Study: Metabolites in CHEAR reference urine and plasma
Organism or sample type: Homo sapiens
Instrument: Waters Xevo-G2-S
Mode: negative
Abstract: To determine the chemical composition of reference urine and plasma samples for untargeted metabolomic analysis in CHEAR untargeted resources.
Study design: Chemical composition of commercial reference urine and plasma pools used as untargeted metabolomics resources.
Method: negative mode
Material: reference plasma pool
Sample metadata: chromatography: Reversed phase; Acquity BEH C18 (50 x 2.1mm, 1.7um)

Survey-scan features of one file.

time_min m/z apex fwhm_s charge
4.83 561.932 9.1e3 18 -
4.83 711.995 8.3e3 19 -
4.83 685.022 5.6e3 9 -
4.83 442.975 5.5e3 26 -
4.83 1133.949 3.6e3 19 1
4.83 255.011 3.5e3 23 -
4.83 479.905 3.3e3 18 -
4.83 307.002 3.0e3 6 -
4.83 464.952 3.0e3 19 -
4.83 1039.008 2.9e3 11 -
4.83 1036.817 2.5e3 18 -
4.83 884.932 2.4e3 17 -
4.83 1153.848 2.2e3 10 -
4.83 444.979 2.0e3 14 -
4.83 473.003 2.0e3 7 -
4.85 788.901 7.7e3 51 1
4.85 379.973 5.6e3 11 1
4.85 1177.001 5.5e3 47 -
4.85 1134.991 5.3e3 14 1
4.85 489.926 5.1e3 51 -
4.85 1036.852 4.3e3 7 -
4.85 1087.924 3.4e3 16 -
4.85 314.992 3.0e3 12 -
4.85 341.933 2.8e3 16 -
4.85 343.834 2.7e3 11 -
4.85 272.993 2.7e3 8 -
4.85 214.994 2.6e3 22 -
4.85 1170.944 2.5e3 13 -
4.85 192.993 2.3e3 4 -
4.85 397.968 2.1e3 7 -
4.85 446.980 2.0e3 11 -
4.86 164.836 7.5e3 37 -
4.86 695.017 4.0e3 20 -
4.86 694.018 3.6e3 21 -
4.86 785.954 3.3e3 21 -
4.86 693.019 3.0e3 5 -
4.86 907.937 3.0e3 7 -
4.86 190.985 2.9e3 6 -
4.86 218.987 2.7e3 51 -
4.86 1169.960 2.7e3 8 -
4.86 688.795 2.1e3 12 -
4.86 390.997 2.0e3 13 -
4.88 343.883 1.3e4 21 -
4.88 1186.911 3.3e3 17 -
4.88 299.951 2.8e3 8 -
4.88 197.809 2.6e3 23 -
4.88 316.991 2.4e3 21 -
4.88 359.001 2.2e3 9 -
4.88 304.985 2.1e3 6 -
4.88 165.039 2.1e3 8 -
4.88 367.009 2.0e3 7 -
4.90 711.962 5.3e3 12 -
4.90 353.011 4.2e3 6 -
4.90 661.067 2.9e3 8 -
4.90 1036.067 2.5e3 7 -
4.90 686.018 2.4e3 13 -
4.90 1134.033 2.3e3 7 -
4.90 369.013 2.0e3 31 -
4.90 220.985 2.0e3 16 -
4.91 938.841 6.2e3 23 1
4.91 288.990 4.6e3 13 -
4.91 982.948 4.4e3 34 -
4.91 693.000 4.1e3 11 -
4.91 302.001 3.2e3 5 -
4.91 344.222 3.1e3 19 -
4.91 352.968 2.5e3 7 -
4.91 276.993 2.3e3 15 -
4.91 383.008 2.1e3 14 -
4.91 170.987 2.1e3 6 -
4.91 1005.020 2.1e3 7 -
4.91 183.996 1.9e3 6 -
4.93 788.931 9.7e3 11 -
4.93 841.897 6.3e3 18 -
4.93 809.938 3.8e3 12 1
4.93 758.003 3.6e3 9 1
4.93 691.857 3.5e3 17 -
4.93 344.905 3.2e3 12 -
4.93 1178.068 3.0e3 6 -
4.93 687.923 2.7e3 17 -
4.93 418.999 2.5e3 13 -
4.93 390.994 2.4e3 9 -
4.93 376.991 2.2e3 9 -
4.93 312.992 2.2e3 6 -
4.93 290.987 2.1e3 11 -
4.93 382.997 2.0e3 13 -
4.95 1134.007 4.4e3 10 -
4.95 531.874 3.6e3 25 -
4.95 230.994 3.5e3 10 -
4.95 1071.973 2.9e3 7 -
4.95 1036.823 2.9e3 7 -
4.95 741.990 2.5e3 6 -
4.95 259.001 2.3e3 25 -
4.95 1053.984 2.1e3 5 -
4.95 278.995 2.0e3 8 -
4.96 684.987 5.3e3 20 -
4.96 351.001 3.7e3 11 -
4.96 379.964 3.2e3 7 -
4.96 288.985 3.2e3 19 -
4.96 824.924 2.7e3 14 -
4.96 368.983 2.6e3 7 -
